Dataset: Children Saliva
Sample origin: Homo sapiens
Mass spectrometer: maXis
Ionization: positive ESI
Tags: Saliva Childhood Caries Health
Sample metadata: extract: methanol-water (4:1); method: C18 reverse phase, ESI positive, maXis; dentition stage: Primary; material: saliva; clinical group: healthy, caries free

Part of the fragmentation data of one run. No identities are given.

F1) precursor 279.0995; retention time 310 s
279.100	999
135.080	218
82.937	75
235.940	72
250.129	67
111.043	55
252.057	50
255.048	43
224.044	14

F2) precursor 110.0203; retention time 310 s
99.014	999
87.005	872
82.996	804
90.007	660
89.867	102

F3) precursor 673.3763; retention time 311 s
283.151	999
207.099	880
359.204	773
177.088	591
673.377	431
360.202	221
253.140	188
377.212	114
178.093	112
284.150	75
437.194	68
301.170	66
329.195	59
207.150	47

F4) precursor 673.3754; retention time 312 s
177.087	999
359.200	957
207.100	912
283.153	555
673.365	318
360.212	182
178.093	150
253.143	89
258.271	83
540.988	77
430.845	75
387.126	74
650.147	74
318.862	71

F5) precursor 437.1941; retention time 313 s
248.824	999
119.083	989
208.122	978
281.253	797
390.170	755
389.252	723
303.114	701
133.919	670
353.247	659
284.329	542
314.088	531
421.160	521
397.126	489
397.049	457

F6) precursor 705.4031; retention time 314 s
283.153	999
673.374	987
207.097	891
359.209	651
674.375	568
360.208	475
177.088	436
284.150	201
239.124	177
675.379	171
377.214	162
237.075	135
283.120	134
687.684	128

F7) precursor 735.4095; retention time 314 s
207.099	999
283.150	914
177.090	604
329.193	566
703.383	564
359.202	519
673.364	277
360.203	252
284.160	225
178.093	144
237.079	107
604.036	107
240.988	105
704.387	98

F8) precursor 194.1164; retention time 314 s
194.116	999
167.070	395
135.041	110
169.973	69

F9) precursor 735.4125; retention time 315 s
283.151	999
703.383	983
359.204	896
207.099	755
177.089	378
673.378	209
704.386	205
329.193	152
360.204	140
284.153	132
377.215	130
208.103	96
389.218	65
674.384	62

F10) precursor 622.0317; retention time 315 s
622.034	999
540.013	101
477.999	90
274.940	78
475.997	78
393.966	70
265.940	67
290.921	67
228.906	64
272.938	56
371.958	51
224.964	49
282.065	48
412.995	48

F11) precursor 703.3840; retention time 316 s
359.205	999
207.096	848
177.087	624
283.155	564
703.386	338
208.102	187
673.364	172
389.207	166
178.091	145
353.058	131
360.202	127
579.970	112
284.153	108
648.847	107

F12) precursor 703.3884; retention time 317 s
283.149	999
359.196	941
177.088	618
207.098	542
383.235	333
178.092	294
284.160	285
280.070	266
673.373	263
354.163	245
703.392	242
361.212	218
183.008	215
285.164	212

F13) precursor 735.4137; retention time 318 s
359.206	999
283.148	880
177.089	484
208.105	291
703.390	282
377.218	235
360.195	216
253.142	188
650.446	176
288.981	175
207.109	169
704.411	154
423.264	146
653.018	146

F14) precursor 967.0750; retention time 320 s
922.004	999
923.024	185
789.989	107
923.999	91
365.105	87
209.156	86
229.922	80
831.947	78
593.954	77
841.209	72
649.266	70
846.866	66
924.823	64
874.893	63

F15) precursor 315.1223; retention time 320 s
149.059	999
167.022	209
251.129	199
240.026	182
313.324	172
276.701	166
255.152	149
273.159	149
237.185	145
128.112	137
196.140	137
207.094	119
181.052	113
149.121	92

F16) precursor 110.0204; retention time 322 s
98.513	999
99.009	141
89.507	124
99.510	75
78.002	53

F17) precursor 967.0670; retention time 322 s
922.007	999
923.034	130
923.008	128
791.052	61
555.369	60
923.098	59
320.911	52
650.846	52
702.690	51
677.962	48
927.626	47
790.977	45
356.954	44
800.951	43

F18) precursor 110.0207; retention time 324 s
110.018	999
99.013	610
87.001	396
98.016	373
99.947	298
88.002	282

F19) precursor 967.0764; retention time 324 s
922.008	999
923.005	186
922.136	105
643.755	81
924.028	76
789.984	64
294.817	61
707.094	61
637.894	58
638.570	53
299.925	51
904.522	51
818.819	49
791.021	47

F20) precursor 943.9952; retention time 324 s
943.994	999
670.478	305
666.383	293
615.984	280
757.130	258
621.101	255
424.991	245
345.116	229
404.909	229
416.952	229
419.044	229
767.288	220
302.114	210
855.650	207

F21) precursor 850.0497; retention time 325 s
807.988	999
111.110	250
368.449	243
317.935	233
503.130	233
359.916	202
797.091	185
808.055	180
360.083	178
792.610	175
254.891	168
363.049	161
550.163	159
738.985	154

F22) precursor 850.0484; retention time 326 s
807.996	999
635.981	328
850.036	298
261.905	280
548.527	268
248.915	260
212.917	250
675.976	248
674.071	230
530.120	218
207.994	215
847.929	212
245.914	209
749.106	209

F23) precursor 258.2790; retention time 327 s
258.277	999
256.291	83
91.039	61
256.315	60
225.182	55
99.082	52
167.058	51
123.121	48
177.159	48
158.090	40
235.144	26

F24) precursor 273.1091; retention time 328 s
258.217	999
234.931	574
231.861	531

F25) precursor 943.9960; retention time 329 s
943.995	999
579.027	260
250.176	229
859.694	215
716.946	213
251.871	205
335.162	194
903.044	183
924.199	183
448.943	181
628.832	159
637.907	154
791.730	154
228.132	151

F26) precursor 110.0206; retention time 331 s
87.003	999
110.019	901
77.997	476
88.026	406
81.999	401

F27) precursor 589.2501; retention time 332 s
499.204	999
589.250	486
331.018	280
500.222	217
295.199	160
587.033	154
287.028	139
239.048	136
416.966	129
315.017	128
153.049	119
311.022	119
238.970	117
312.873	115

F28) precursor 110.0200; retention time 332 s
87.003	999
110.019	677

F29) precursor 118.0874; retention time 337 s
118.089	999
99.506	324

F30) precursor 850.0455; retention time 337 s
808.000	999
524.699	450
341.901	397
165.012	369
638.244	315
557.202	303
401.994	299
232.023	287
531.127	282
598.312	279
222.953	274
383.286	274
277.860	270
589.000	266

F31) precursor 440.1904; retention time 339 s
440.188	999
204.045	213
195.136	110
187.022	81
139.076	63
150.039	55
195.109	55
173.159	53
420.153	53
295.189	53
217.005	49
384.157	49
298.084	47
323.221	47

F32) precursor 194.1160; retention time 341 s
194.118	999
135.042	157
169.949	141
152.932	98
186.110	89
176.081	74

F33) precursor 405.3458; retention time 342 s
405.348	999
113.964	385
321.083	202
332.250	181
359.105	166
139.013	164
281.123	164
234.975	162
250.167	147
123.119	145
365.268	136
181.006	132
169.028	130
313.288	124

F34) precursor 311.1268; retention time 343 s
311.127	999
269.302	178
229.193	101
271.988	95
141.163	89
255.867	84
200.849	65
193.120	57

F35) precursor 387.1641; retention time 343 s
341.125	999
213.059	342
136.919	314
190.953	303
191.097	275
118.085	260
351.220	257
387.163	250
119.972	239
183.015	239
267.153	239
344.130	225
342.135	214
227.116	182

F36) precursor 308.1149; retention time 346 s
308.111	999
202.054	251
179.115	230
290.895	219
187.029	197
165.090	175
268.303	175
284.159	173
121.091	166
249.184	155
199.880	144
258.833	142
224.145	129
187.125	125

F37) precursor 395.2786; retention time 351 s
395.276	999
379.314	286
380.321	261
393.256	247
324.892	152
335.231	141
243.168	139
309.165	131
384.217	122
276.899	108
304.864	101
347.190	101
293.204	99
294.207	95

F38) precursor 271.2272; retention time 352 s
271.224	999
253.216	295
191.082	141
111.116	100
147.119	85
254.186	74
121.098	63
155.141	59
207.198	58
105.035	56
200.915	56
95.083	54
247.116	54
139.142	54

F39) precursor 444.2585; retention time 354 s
444.256	999
217.048	536
139.119	380
187.023	380
120.986	335
167.016	332
216.042	263
210.806	249
435.269	249
195.026	242
288.930	207
257.035	204
276.063	180
249.146	173

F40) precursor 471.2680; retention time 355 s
268.226	999
100.039	228
269.228	176
84.043	42

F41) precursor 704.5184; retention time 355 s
704.510	999
688.528	208
650.673	162
140.068	143
687.505	143
227.997	138
569.012	130
429.267	128
564.267	128
400.244	105
175.090	103
600.455	101
664.035	99
491.885	95

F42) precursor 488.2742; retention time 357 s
177.089	999
283.152	826
207.101	537
253.139	360
315.177	326
359.200	266
285.171	237
208.100	174
269.140	158
239.127	154
284.155	149
237.102	109
387.710	107
322.203	83

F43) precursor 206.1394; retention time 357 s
206.141	999
170.114	191
125.987	165
188.131	152
113.061	105

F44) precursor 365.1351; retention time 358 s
365.137	999
151.149	97
296.906	90
249.012	82
215.075	68
196.053	65
363.212	56
182.082	49
311.045	45

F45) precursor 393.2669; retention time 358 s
121.000	999
376.257	762
375.264	728
256.281	559
242.974	542
289.212	502
135.104	474
167.044	457
117.035	452
296.205	446
350.181	429
207.100	412
357.246	389
149.017	367

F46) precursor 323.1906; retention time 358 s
136.991	999
155.000	628
85.103	123
321.239	110
86.105	105
140.018	104
99.120	92
155.024	79
139.112	67
137.055	57
139.134	51
306.252	48

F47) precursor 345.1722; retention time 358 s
345.173	999
163.072	429
158.967	385
164.078	227
249.263	156
303.228	154
209.211	153
83.086	139
163.048	139
343.257	130
214.077	124
287.230	122
343.199	118
176.983	111

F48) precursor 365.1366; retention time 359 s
365.134	999
178.096	68
349.254	64
253.022	60
361.162	60
340.026	54
363.266	36
162.057	35
345.258	35
310.166	34
165.126	27
346.271	24
259.128	22
225.059	21

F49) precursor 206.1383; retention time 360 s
206.141	999
113.964	174
169.109	168

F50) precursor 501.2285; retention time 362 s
501.228	999
333.038	748
253.146	76
207.101	63
369.152	62
271.157	56
177.087	52
335.035	52
250.860	46
187.018	44
204.113	44
239.121	44
419.219	43
443.138	43

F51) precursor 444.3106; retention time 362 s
399.250	999
299.161	174
400.257	163
199.074	160
300.165	52
401.255	46

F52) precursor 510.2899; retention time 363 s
207.100	999
177.088	889
283.152	463
284.154	211
359.199	193
237.141	168
253.140	164
316.173	123
377.224	121
125.082	119
426.201	110
398.101	109
467.173	107
110.064	106

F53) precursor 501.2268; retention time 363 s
501.225	999
333.038	513
177.088	240
334.050	214
332.998	174
283.153	166
467.975	144
335.039	141
373.158	133
207.097	127
465.282	123
327.202	118
253.139	116
100.111	112

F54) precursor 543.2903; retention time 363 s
340.248	999
112.040	400
341.248	149
172.063	106
342.250	91
483.202	85
283.148	81
357.118	68
110.076	65
125.131	60
432.210	52
425.206	47
499.000	45
85.060	44

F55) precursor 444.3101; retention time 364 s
399.247	999
400.249	229
199.076	189
299.159	183
404.148	99
413.130	90
329.666	82
149.012	76
175.112	73
281.808	72
424.291	67
379.149	66
381.210	66
412.274	62

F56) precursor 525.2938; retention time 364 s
283.151	999
207.096	650
359.202	453
177.088	400
178.090	244
253.140	244
284.164	146
360.199	141
346.205	132
521.116	130
521.252	124
283.096	112
239.131	108
214.052	103

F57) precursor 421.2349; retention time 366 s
149.022	999
382.249	969
151.090	807
337.161	727
273.873	676
217.058	616
339.066	525
419.353	525
182.977	484
221.050	273
321.129	273
225.240	182
151.150	121

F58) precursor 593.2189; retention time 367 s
593.217	999
287.030	616
335.121	239
187.022	192
229.041	115
288.033	113
417.173	97
188.022	96
509.310	96
572.319	86
529.250	81
336.123	80
557.119	77
234.975	75

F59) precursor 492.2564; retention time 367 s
492.257	999
324.069	525
426.136	231
321.174	122
325.065	116
224.965	113
447.106	109
247.133	107
232.035	105
473.323	105
265.020	99
312.042	98
429.195	92
408.132	89

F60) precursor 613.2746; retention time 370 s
335.124	999
301.136	430
559.154	396
320.251	325
336.208	315
336.131	301
245.145	278
338.240	274
371.140	274
277.172	261
123.039	244
547.011	244
286.114	240
578.144	237
